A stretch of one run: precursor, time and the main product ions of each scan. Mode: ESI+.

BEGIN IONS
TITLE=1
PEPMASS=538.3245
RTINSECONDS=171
102.068 22
120.079 8
124.080 12
131.068 11
133.085 100
144.075 10
146.093 18
155.096 9
177.112 34
178.117 6
199.126 6
221.136 13
513.776 7
535.793 8
END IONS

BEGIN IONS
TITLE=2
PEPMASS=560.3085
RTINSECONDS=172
102.066 15
124.081 9
131.071 2
133.085 28
134.088 3
144.076 8
146.095 8
155.098 6
166.090 3
175.097 3
177.111 19
221.137 3
557.300 4
560.308 100
END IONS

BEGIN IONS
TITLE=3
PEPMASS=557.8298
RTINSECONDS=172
102.066 38
120.081 9
124.080 37
133.086 100
144.076 24
146.093 19
155.099 13
166.091 21
168.109 8
177.112 58
178.112 9
184.077 8
188.104 9
221.138 23
END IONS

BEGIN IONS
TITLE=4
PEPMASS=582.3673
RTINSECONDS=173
102.070 31
117.095 5
124.084 19
131.074 11
133.089 100
144.081 18
146.097 15
155.103 14
166.093 11
177.117 49
178.119 8
221.143 6
579.326 7
579.833 6
END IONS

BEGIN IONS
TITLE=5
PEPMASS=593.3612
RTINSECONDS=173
102.069 10
124.083 13
133.089 100
134.094 14
144.080 36
155.106 12
166.095 25
175.099 7
177.117 49
178.121 8
188.106 15
221.146 11
375.209 6
523.290 7
END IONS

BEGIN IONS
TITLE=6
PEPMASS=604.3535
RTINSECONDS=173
102.071 14
124.084 15
133.089 41
134.091 4
144.080 6
146.097 8
155.102 12
166.094 6
177.117 31
178.119 5
188.106 4
221.144 7
601.845 4
604.352 100
END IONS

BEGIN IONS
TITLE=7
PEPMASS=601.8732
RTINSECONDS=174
102.070 27
111.075 10
124.083 19
133.089 100
144.080 18
146.098 9
155.102 18
166.094 8
175.101 8
177.117 46
178.119 8
188.107 9
221.143 8
265.168 6
END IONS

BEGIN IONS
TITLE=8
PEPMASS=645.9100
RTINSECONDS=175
102.070 37
117.096 11
124.084 48
133.091 100
144.083 18
146.098 18
155.104 18
166.094 26
177.119 68
178.123 8
188.110 11
199.134 12
221.145 20
222.148 8
END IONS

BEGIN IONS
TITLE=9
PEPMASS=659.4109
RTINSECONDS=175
102.071 15
122.067 7
124.087 7
131.075 12
133.091 100
144.082 38
146.099 8
166.097 21
177.119 47
188.110 22
221.147 13
265.172 9
287.153 11
507.289 7
END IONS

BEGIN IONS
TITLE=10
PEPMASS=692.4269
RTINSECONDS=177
102.069 29
124.083 27
133.088 100
144.081 16
146.099 13
155.103 29
159.104 7
166.094 8
168.110 6
177.115 44
178.119 11
188.107 10
221.140 18
689.390 11
END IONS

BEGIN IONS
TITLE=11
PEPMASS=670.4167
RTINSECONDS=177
102.069 24
124.083 21
133.088 100
134.091 14
146.095 32
155.101 33
177.117 39
178.122 14
199.139 12
221.144 14
239.045 13
344.200 12
633.374 12
667.880 12
END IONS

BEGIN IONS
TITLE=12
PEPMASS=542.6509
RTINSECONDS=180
102.067 20
124.081 30
133.086 100
144.077 29
146.094 16
166.090 23
177.114 52
188.102 14
221.137 14
349.185 9
393.212 22
481.265 12
540.628 15
540.964 16
END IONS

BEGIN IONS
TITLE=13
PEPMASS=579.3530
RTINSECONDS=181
102.068 39
117.092 8
124.081 22
131.070 7
133.087 100
134.090 8
144.078 19
146.094 22
155.100 21
166.090 13
168.107 7
177.113 54
188.103 7
221.139 9
END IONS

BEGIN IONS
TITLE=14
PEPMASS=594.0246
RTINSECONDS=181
102.068 44
111.073 8
113.061 5
117.090 6
124.081 22
131.070 6
133.087 100
134.091 6
144.078 21
146.094 26
155.100 19
166.091 10
177.113 44
221.139 14
END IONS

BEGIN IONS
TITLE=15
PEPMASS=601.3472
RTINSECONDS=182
102.068 30
122.064 12
124.081 35
133.087 100
144.078 61
146.095 20
166.091 34
177.113 83
184.074 12
188.104 17
221.140 25
437.237 13
599.333 30
599.671 14
END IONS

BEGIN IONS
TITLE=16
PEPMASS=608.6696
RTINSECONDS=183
102.062 41
117.086 10
124.074 42
131.062 13
133.079 100
134.080 11
144.069 23
146.086 16
155.091 19
166.080 18
177.102 45
178.105 9
188.093 13
221.127 9
END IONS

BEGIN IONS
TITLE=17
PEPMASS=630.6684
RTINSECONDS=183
102.062 22
124.073 40
131.063 14
133.080 70
134.080 12
144.069 49
146.086 16
166.080 35
177.104 100
188.094 22
210.104 14
221.126 25
391.178 14
628.978 15
END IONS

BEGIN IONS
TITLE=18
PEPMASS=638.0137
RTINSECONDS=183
102.062 26
111.072 7
124.073 33
131.055 8
133.079 100
134.083 10
144.069 24
146.086 25
152.048 8
155.090 12
166.080 11
177.104 42
210.105 14
221.127 10
END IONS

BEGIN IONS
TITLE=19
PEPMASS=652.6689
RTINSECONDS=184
102.058 34
115.065 18
124.070 48
133.074 100
144.064 17
155.084 35
166.074 15
177.095 99
178.100 16
211.043 17
215.082 17
221.119 25
266.141 16
479.202 17
END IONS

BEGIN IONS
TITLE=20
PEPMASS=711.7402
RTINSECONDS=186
102.064 20
117.090 13
124.077 26
131.067 12
133.081 100
134.086 12
144.071 13
146.090 20
155.093 25
166.087 32
177.105 46
188.096 18
221.128 13
353.138 12
END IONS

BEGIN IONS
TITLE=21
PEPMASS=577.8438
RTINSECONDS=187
102.068 57
124.080 35
133.086 100
144.077 16
146.094 15
155.099 12
160.051 7
168.108 7
174.073 7
175.095 8
177.113 49
188.103 8
196.086 8
221.140 9
END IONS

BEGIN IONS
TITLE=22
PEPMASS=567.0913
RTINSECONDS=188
102.067 46
124.080 47
133.086 100
144.076 16
146.093 19
152.061 13
155.098 11
166.089 10
175.095 8
177.111 45
178.118 8
184.073 12
188.103 7
221.139 12
END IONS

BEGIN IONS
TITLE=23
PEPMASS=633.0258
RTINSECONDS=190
102.050 50
124.060 42
131.047 10
133.063 100
134.067 8
144.052 24
146.069 27
155.073 14
166.063 13
175.064 7
177.082 50
178.085 6
188.072 6
221.100 8
END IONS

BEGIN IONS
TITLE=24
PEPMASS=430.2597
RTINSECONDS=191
126.022 5
128.048 23
140.084 8
148.037 5
156.074 7
158.090 6
161.103 5
163.003 6
169.022 6
174.043 6
177.080 7
233.028 5
273.174 9
430.259 100
END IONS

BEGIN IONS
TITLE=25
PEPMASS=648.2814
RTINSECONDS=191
102.050 41
117.072 10
124.058 28
133.063 100
144.051 33
146.069 16
155.072 19
166.062 14
168.078 11
175.067 9
177.082 62
188.071 12
190.087 8
221.101 11
END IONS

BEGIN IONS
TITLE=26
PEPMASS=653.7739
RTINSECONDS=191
102.050 42
124.059 42
131.047 9
133.063 100
134.067 9
144.052 11
146.069 22
155.073 14
166.062 12
168.077 8
177.082 52
178.086 8
188.070 7
221.101 13
END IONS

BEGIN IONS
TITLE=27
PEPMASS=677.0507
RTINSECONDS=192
102.051 53
111.054 7
124.060 42
131.048 8
133.065 100
134.068 6
144.053 21
146.070 39
155.074 18
166.062 13
168.080 9
177.084 72
188.072 8
221.103 12
END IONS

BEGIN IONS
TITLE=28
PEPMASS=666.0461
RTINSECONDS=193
102.052 48
117.072 14
124.061 59
133.064 100
134.069 11
144.054 14
146.069 52
155.073 28
168.082 13
177.084 50
188.072 16
207.054 10
221.102 24
428.245 14
END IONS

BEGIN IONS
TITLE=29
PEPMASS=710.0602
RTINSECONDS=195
102.050 34
117.070 6
124.060 28
131.047 8
133.064 100
134.067 7
144.053 9
146.069 32
155.072 17
166.062 10
168.078 7
177.082 46
178.086 7
221.101 10
END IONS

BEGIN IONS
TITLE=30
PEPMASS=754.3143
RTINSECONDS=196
102.083 44
113.076 7
117.108 7
124.098 39
131.089 7
133.105 100
144.097 11
146.114 25
155.121 18
166.113 8
168.130 8
175.120 8
177.138 56
221.170 13
END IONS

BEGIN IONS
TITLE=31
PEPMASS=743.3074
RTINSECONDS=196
102.082 42
113.076 8
124.099 45
131.090 16
133.105 100
144.098 9
146.115 30
155.120 19
159.125 11
166.112 9
168.131 9
175.122 8
177.138 55
221.170 13
END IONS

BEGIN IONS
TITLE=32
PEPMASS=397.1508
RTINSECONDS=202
115.935 11
168.013 21
169.025 21
185.018 10
203.984 100
204.988 13
205.984 27
206.989 12
219.976 63
221.975 31
258.201 9
267.934 15
269.927 12
295.903 9
END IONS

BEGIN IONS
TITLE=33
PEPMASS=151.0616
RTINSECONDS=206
76.950 3
91.046 53
92.051 9
92.078 3
92.894 3
93.054 3
103.044 20
105.060 100
106.066 11
107.076 18
108.077 3
123.065 4
133.053 19
134.059 7
END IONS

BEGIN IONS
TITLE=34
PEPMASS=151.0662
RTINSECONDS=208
90.896 4
91.049 56
92.050 19
92.893 6
103.047 25
105.063 100
106.066 11
107.077 23
108.080 7
119.036 6
123.077 7
133.058 12
134.065 6
135.024 5
END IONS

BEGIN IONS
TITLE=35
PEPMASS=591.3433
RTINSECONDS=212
102.064 51
124.076 82
132.070 19
133.082 100
144.071 20
146.090 22
177.107 41
199.118 21
221.105 20
221.136 25
229.112 20
254.131 18
265.163 27
437.225 18
END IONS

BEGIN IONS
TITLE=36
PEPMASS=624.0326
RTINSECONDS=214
393.970 4
413.975 3
415.971 2
455.986 3
475.993 4
477.988 6
540.005 13
541.006 2
558.015 4
622.029 100
624.032 4
END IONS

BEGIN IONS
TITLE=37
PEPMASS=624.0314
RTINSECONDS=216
331.953 3
393.969 5
413.976 3
415.972 2
455.985 4
475.993 4
477.988 7
540.006 14
541.006 2
558.015 7
622.029 100
624.033 3
END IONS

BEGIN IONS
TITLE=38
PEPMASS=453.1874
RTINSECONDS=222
84.986 10
149.062 10
170.080 10
195.094 18
202.114 10
225.040 17
230.186 10
231.149 10
291.131 10
319.121 11
341.193 12
353.096 10
353.189 10
453.188 100
END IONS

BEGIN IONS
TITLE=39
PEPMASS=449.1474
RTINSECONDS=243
147.115 5
151.016 10
163.014 14
175.017 11
234.014 4
239.049 5
260.996 6
323.225 5
337.023 100
338.027 10
339.032 7
359.256 4
393.086 51
394.086 10
END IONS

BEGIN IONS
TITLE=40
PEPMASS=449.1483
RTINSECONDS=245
151.014 12
163.016 12
175.015 10
227.040 7
260.991 13
295.192 5
337.022 100
338.027 21
339.024 6
355.033 5
361.084 5
363.075 6
393.084 91
394.087 13
END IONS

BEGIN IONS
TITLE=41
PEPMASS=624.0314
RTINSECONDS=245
351.959 2
393.970 4
413.976 2
415.973 2
455.986 3
475.993 4
477.988 5
540.005 12
541.006 2
558.017 4
622.029 100
624.032 3
END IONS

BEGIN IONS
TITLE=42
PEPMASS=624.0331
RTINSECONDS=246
331.953 2
393.971 4
413.976 2
455.987 3
475.993 3
477.989 5
540.006 12
558.015 4
622.030 100
624.032 3
END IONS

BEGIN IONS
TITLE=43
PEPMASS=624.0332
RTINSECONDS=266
331.953 3
393.970 4
413.977 2
455.986 4
475.992 4
477.988 5
540.005 12
558.015 4
622.029 100
624.029 2
END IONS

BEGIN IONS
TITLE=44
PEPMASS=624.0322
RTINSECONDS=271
331.953 2
393.971 4
413.976 2
455.985 3
475.992 4
477.990 6
540.006 13
558.017 5
622.029 100
624.033 3
END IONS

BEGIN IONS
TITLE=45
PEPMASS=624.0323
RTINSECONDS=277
393.969 3
413.974 3
455.987 3
475.994 3
477.987 6
540.005 14
541.009 2
558.017 5
622.029 100
624.035 3
END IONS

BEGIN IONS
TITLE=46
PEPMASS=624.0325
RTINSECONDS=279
393.971 4
413.975 2
415.971 3
455.985 3
457.983 2
475.991 3
477.988 6
540.005 15
558.016 4
622.029 100
624.031 3
END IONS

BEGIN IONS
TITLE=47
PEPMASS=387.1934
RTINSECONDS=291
147.116 3
175.015 100
176.018 6
227.046 6
231.077 10
275.067 14
331.130 43
332.134 6
387.193 3
END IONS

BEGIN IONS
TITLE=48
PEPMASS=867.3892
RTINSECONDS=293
104.110 6
120.099 6
152.057 6
184.069 6
232.084 6
274.927 6
279.116 7
424.210 6
437.193 100
438.196 22
439.200 12
453.180 94
454.185 26
455.175 15
END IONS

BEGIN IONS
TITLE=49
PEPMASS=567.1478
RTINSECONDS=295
104.105 34
184.073 100
185.078 13
222.086 16
312.121 34
339.091 16
368.184 13
373.032 12
423.233 43
433.087 15
453.163 41
454.165 12
471.168 23
567.149 16
END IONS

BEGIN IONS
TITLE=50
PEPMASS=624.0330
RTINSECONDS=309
331.953 2
393.969 3
413.974 3
455.985 3
475.992 4
477.989 6
540.005 15
558.015 4
622.029 100
624.030 3
END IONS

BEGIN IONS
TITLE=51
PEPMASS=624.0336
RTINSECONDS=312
331.953 2
393.970 4
413.973 2
415.973 2
455.986 3
475.994 4
477.988 6
540.005 13
541.008 2
558.015 4
622.029 100
624.036 3
END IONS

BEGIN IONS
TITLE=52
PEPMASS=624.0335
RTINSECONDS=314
393.969 4
413.976 3
415.971 3
455.987 3
475.993 4
477.988 6
540.005 13
558.015 4
622.029 100
624.032 4
END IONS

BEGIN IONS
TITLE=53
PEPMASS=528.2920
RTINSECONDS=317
109.102 16
129.053 22
155.104 18
171.102 14
180.137 20
184.071 24
208.170 15
211.132 14
229.143 100
230.155 13
257.174 44
334.141 15
352.153 38
380.182 20
END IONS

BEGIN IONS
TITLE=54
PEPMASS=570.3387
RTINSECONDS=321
104.105 13
129.059 8
136.064 6
166.062 7
184.072 100
210.091 6
239.087 15
241.975 5
299.110 9
312.119 18
313.272 18
397.210 6
420.252 5
456.240 6
END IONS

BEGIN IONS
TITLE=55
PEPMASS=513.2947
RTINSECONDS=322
104.106 24
125.002 13
133.064 21
145.922 13
146.981 25
180.021 13
184.076 16
246.043 13
311.256 32
318.078 13
368.016 17
413.199 13
457.234 100
458.238 22
END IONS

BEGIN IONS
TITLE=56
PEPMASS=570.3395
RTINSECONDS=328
104.107 19
124.998 7
166.062 4
184.073 100
185.076 6
222.089 6
229.144 3
256.094 12
299.112 8
312.119 16
313.122 3
326.136 3
354.168 3
412.207 6
END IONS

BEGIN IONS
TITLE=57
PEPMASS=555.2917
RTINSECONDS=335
98.982 22
104.106 19
109.106 13
140.067 14
155.009 100
184.073 61
238.083 19
239.235 29
313.275 48
314.279 17
317.059 17
326.169 12
398.225 12
473.199 12
END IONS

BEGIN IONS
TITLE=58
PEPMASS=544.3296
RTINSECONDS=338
104.104 26
105.108 3
124.997 5
146.979 21
166.061 3
176.989 3
184.070 72
337.267 13
338.268 6
439.216 5
483.240 100
484.243 36
485.247 8
542.310 15
END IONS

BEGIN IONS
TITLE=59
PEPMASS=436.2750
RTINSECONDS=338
133.062 6
155.007 14
182.150 6
184.071 11
264.091 6
264.263 100
265.268 14
266.269 9
282.272 25
283.276 11
350.277 5
362.237 9
418.263 9
436.269 23
END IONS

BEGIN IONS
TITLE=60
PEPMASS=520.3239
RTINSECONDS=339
104.103 27
124.995 11
166.056 3
184.068 100
185.069 8
258.100 4
337.261 4
502.310 6
520.321 22
END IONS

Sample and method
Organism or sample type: Homo sapiens
Mass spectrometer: maXis
Run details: material: gastrointestinal mucosal biopsy or stool; method: organic extract, maXis
Data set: Human dataset
Repository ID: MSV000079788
